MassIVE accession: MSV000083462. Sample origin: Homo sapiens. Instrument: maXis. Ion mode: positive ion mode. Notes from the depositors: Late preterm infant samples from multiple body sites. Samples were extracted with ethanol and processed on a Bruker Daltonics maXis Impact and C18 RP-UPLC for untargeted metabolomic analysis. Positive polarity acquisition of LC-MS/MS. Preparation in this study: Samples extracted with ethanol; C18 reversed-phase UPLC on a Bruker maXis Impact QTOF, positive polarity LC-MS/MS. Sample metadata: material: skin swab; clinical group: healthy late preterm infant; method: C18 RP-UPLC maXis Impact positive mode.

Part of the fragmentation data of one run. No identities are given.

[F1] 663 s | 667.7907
175.135:25 389.254:49 409.269:36 438.294:43 447.296:36 467.307:43 496.332:42 505.332:26 621.418:59 667.791:999

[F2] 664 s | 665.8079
313.200:440 389.250:867 400.263:377 409.272:544 438.292:999 447.295:881 467.307:374 563.378:495 621.421:386 663.467:622

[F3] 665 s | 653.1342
87.043:83 108.089:138 117.092:122 137.106:104 166.131:71 337.108:999 338.110:230 389.253:82 505.337:97 563.379:118

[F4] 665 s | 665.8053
117.093:557 186.125:545 389.255:654 409.270:740 409.769:540 438.293:657 447.297:999 496.332:536 505.343:664 663.474:603

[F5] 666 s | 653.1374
108.086:145 117.092:111 137.106:125 175.135:128 233.177:112 337.107:999 338.107:157 447.297:100 505.337:109 621.428:82

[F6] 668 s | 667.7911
389.252:28 409.269:36 438.290:44 438.793:31 447.296:59 467.309:45 496.332:31 505.338:33 563.376:38 667.791:999

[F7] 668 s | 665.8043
380.249:587 389.254:708 409.268:842 438.289:708 447.294:712 467.307:802 496.329:818 505.337:999 563.383:676 621.420:752

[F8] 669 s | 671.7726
268.877:28 286.887:30 365.149:34 447.308:32 667.793:137 668.126:999 668.461:833 668.797:422 669.127:119 669.459:42

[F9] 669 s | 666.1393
175.135:492 389.258:999 409.274:702 438.293:885 447.293:975 467.311:873 496.333:505 525.353:490 563.377:639 621.419:868

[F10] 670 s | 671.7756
174.074:63 232.115:42 249.061:37 286.887:40 667.792:144 668.127:999 668.459:708 668.793:316 669.126:109 669.466:37

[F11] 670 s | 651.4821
108.085:302 115.076:168 117.090:247 175.134:228 337.107:999 338.105:151 447.298:148 563.376:145 648.109:115 648.443:159

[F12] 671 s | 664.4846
117.091:483 389.253:745 409.270:925 409.771:500 438.290:681 447.295:999 467.309:788 496.333:635 505.337:694 563.377:510

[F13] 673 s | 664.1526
175.136:488 380.246:746 389.253:839 409.269:869 438.291:769 447.291:999 467.309:650 496.332:566 525.352:531 621.422:591

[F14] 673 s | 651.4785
108.086:171 117.092:186 157.123:106 166.129:142 175.134:156 233.176:87 337.107:999 338.110:266 389.254:88 447.301:81

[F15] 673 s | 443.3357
352.679:59 353.181:57 443.338:999

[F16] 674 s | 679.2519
288.880:42 337.106:466 338.113:119 365.138:999 366.142:190 467.309:33 621.421:38 676.783:81 677.124:64 677.439:102

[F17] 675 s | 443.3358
264.103:46 315.098:49 352.679:314 353.185:171 353.681:169 354.182:115 389.173:53 399.241:49 441.314:52 443.336:999

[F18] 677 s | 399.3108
115.966:118 116.973:55 133.973:106 352.680:114 397.295:58 399.310:999

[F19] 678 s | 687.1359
155.079:41 232.119:56 337.107:55 380.251:51 389.253:59 438.291:56 525.853:41 563.376:44 621.423:46 687.141:999

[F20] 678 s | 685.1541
313.194:530 337.113:515 389.243:887 400.260:489 409.269:688 447.289:464 467.312:764 505.333:999 622.403:504 679.458:933

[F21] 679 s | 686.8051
380.253:50 389.255:72 408.252:51 438.292:60 438.791:50 447.296:59 496.336:52 563.381:70 679.463:85 686.803:999

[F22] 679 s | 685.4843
337.107:675 380.251:560 389.248:596 438.286:999 447.299:671 448.294:549 467.311:529 496.343:498 554.374:659 621.426:537

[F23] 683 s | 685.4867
409.268:985 438.292:821 447.296:999 467.309:683 467.812:911 496.331:954 505.342:728 621.420:892 679.460:994 680.466:714

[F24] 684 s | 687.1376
389.255:31 409.268:40 438.291:51 447.295:42 467.310:52 505.337:41 563.374:33 621.420:37 679.459:35 687.137:999

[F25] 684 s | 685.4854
117.093:678 380.250:999 409.266:736 438.290:703 438.794:712 447.293:733 467.314:873 496.332:694 505.339:901 679.465:815

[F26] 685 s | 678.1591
337.108:575 365.138:999 366.140:234 389.252:130 409.269:162 438.290:208 447.293:185 467.313:260 496.332:137 505.336:164

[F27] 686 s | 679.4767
337.106:541 338.111:236 365.140:999 366.141:213 380.249:246 389.255:206 409.268:297 438.290:263 447.297:195 467.312:267

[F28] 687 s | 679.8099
337.105:420 365.138:999 366.143:217 380.247:182 389.255:192 409.269:195 438.290:215 447.294:277 496.329:178 525.355:203

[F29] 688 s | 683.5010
380.249:533 389.253:464 409.269:747 438.289:999 447.297:611 467.308:526 496.331:497 505.335:541 525.353:435 679.460:485

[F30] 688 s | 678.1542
175.133:163 337.107:558 365.137:999 366.141:203 389.251:203 409.268:301 438.292:270 447.292:215 467.310:218 496.332:261

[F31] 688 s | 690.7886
686.806:69 687.137:975 687.473:999 687.808:625 688.141:228 688.474:73 688.805:24

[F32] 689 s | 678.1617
337.106:602 365.138:999 366.141:217 409.270:285 438.291:294 438.791:200 447.296:186 467.308:197 496.333:301 505.335:214

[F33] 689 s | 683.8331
380.247:851 389.256:694 409.269:863 438.291:876 467.313:933 467.812:652 496.330:814 505.335:681 621.423:734 679.462:999

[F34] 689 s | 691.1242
203.097:28 249.061:26 505.340:23 679.462:29 687.139:141 687.473:999 687.808:720 688.139:373 688.477:90 688.816:45

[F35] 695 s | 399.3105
115.965:112 116.971:65 117.958:44 131.975:53 133.976:113 331.958:45 347.991:38 373.948:36 397.294:39 399.309:999

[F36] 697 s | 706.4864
117.095:68 365.139:674 366.142:129 389.255:56 438.289:93 447.295:70 467.309:72 525.354:62 563.378:67 706.485:999

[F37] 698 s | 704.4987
117.093:82 186.125:92 365.138:999 366.142:139 438.288:164 447.297:86 467.313:113 496.331:135 621.413:111 679.464:81

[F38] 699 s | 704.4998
365.137:999 380.250:217 409.271:210 438.290:174 447.298:207 467.310:303 505.329:165 525.358:146 621.430:199 679.465:161

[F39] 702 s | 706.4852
365.138:196 380.244:37 389.252:44 409.269:39 438.288:65 496.331:42 563.376:36 621.419:36 679.459:45 706.485:999

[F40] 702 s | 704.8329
365.137:999 366.142:216 409.266:254 438.288:271 467.312:301 496.332:235 496.835:211 505.335:253 563.380:200 679.458:211

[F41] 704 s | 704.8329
365.137:999 366.142:267 389.257:331 409.270:349 438.291:349 447.294:307 467.310:316 496.334:330 525.351:266 679.465:291

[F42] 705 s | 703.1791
365.140:999 380.249:650 409.270:721 438.289:607 447.295:563 467.309:719 496.329:510 505.338:467 621.424:430 679.464:583

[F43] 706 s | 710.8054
309.101:36 365.137:374 366.142:177 563.375:34 679.466:53 706.815:232 707.155:999 707.487:503 707.818:183 708.146:55

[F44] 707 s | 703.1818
365.138:834 380.246:433 409.270:819 438.289:999 447.297:499 467.310:638 467.815:446 496.333:562 621.420:544 679.463:618

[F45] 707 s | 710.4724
174.076:24 249.061:28 365.140:272 366.140:67 706.156:23 706.484:170 706.820:999 707.154:827 707.488:368 707.823:101

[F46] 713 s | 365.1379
243.101:112 365.138:999

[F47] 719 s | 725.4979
186.124:54 328.187:42 409.256:37 438.288:37 467.812:38 496.330:66 554.365:38 621.416:53 679.464:36 725.496:999

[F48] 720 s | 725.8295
409.269:56 438.290:90 467.310:47 467.812:35 496.326:35 496.833:34 505.336:41 554.376:32 563.385:36 725.829:999

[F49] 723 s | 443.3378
441.316:63 443.335:999

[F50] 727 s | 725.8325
117.090:12 186.127:13 337.109:12 351.230:11 409.264:13 438.793:12 467.306:14 496.328:14 505.336:11 725.832:999

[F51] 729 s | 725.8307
158.963:14 226.954:46 252.876:24 320.866:52 388.857:14 389.251:13 438.291:16 525.851:13 706.142:25 725.831:999

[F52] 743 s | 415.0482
105.034:320 149.060:999 150.064:135 150.986:87 168.996:57 195.012:106 212.987:103 230.995:54 238.999:205 283.027:292

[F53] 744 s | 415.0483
105.034:312 149.060:999 150.063:110 150.985:110 168.996:60 195.011:83 212.986:126 230.993:59 239.000:194 283.029:299
